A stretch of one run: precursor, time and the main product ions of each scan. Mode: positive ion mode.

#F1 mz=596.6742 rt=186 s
- abundant (above 33% of base peak): 89.056; 133.083; 177.110; 594.659
- less abundant (8-33%): 87.039; 144.074; 155.099; 166.089; 188.100; 210.115; 221.140; 437.234; 569.310; 594.995

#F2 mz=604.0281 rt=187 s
- abundant (above 33% of base peak): 89.055; 133.083; 177.111; 221.139
- less abundant (8-33%): 87.041; 101.056; 124.077; 131.069; 145.084; 155.097; 166.087; 188.102; 199.125; 265.164

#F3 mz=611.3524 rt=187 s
- abundant (above 33% of base peak): 89.056; 133.083; 177.111; 609.329; 609.671
- less abundant (8-33%): 102.063; 131.072; 134.086; 145.085; 155.103; 166.089; 188.103; 525.304; 569.311

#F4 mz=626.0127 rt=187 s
- abundant (above 33% of base peak): 623.033; 626.013
- less abundant (8-33%): 89.054; 133.083; 177.110; 622.028; 624.017; 624.337
- low abundance (below 8%): 155.097; 166.089; 188.101; 221.134; 541.011; 559.021

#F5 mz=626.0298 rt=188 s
- abundant (above 33% of base peak): 623.033
- less abundant (8-33%): 89.056; 133.083; 177.111; 622.028; 624.030; 624.344
- low abundance (below 8%): 541.016

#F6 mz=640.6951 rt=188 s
- abundant (above 33% of base peak): 89.055; 133.084; 177.111; 638.683; 640.690
- less abundant (8-33%): 144.075; 189.113; 199.124; 221.139; 232.131; 265.160; 525.293; 639.020
- low abundance (below 8%): 210.118

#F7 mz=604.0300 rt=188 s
- abundant (above 33% of base peak): 89.056; 133.085; 177.112
- less abundant (8-33%): 80.051; 87.038; 102.064; 175.099; 199.122; 221.142; 243.159; 365.141; 377.187; 381.182; 601.649

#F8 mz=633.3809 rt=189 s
- abundant (above 33% of base peak): 89.056; 133.083; 177.109
- less abundant (8-33%): 87.041; 124.079; 131.067; 144.074; 155.096; 210.116; 221.137; 232.128; 243.151; 265.164; 407.205

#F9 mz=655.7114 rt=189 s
- abundant (above 33% of base peak): 89.056; 133.082; 177.113; 337.105; 338.109; 653.358; 653.698; 654.025
- less abundant (8-33%): 144.073; 166.087; 188.101; 221.139; 307.186; 371.222

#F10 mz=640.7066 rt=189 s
- abundant (above 33% of base peak): 89.055; 133.083; 177.109
- less abundant (8-33%): 117.087; 131.064; 166.089; 199.127; 210.115; 221.141; 232.128; 243.150; 417.153; 437.239; 638.670

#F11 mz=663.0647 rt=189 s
- abundant (above 33% of base peak): 89.056; 133.084; 177.111
- less abundant (8-33%): 124.079; 144.074; 155.097; 175.096; 188.102; 199.127; 221.138; 243.149; 349.199; 351.211; 661.035

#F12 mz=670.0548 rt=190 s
- abundant (above 33% of base peak): 89.056; 133.083; 177.110; 221.135; 668.374
- less abundant (8-33%): 144.083; 166.087; 175.096; 199.123; 232.129; 243.150; 569.309; 667.238; 668.034

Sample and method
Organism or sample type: Homo sapiens
Instrument: maXis
Study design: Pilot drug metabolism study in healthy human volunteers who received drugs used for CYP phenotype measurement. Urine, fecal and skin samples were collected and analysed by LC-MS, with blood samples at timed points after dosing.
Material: skin
Clinical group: healthy
Dataset: DrugMetabolism
Repository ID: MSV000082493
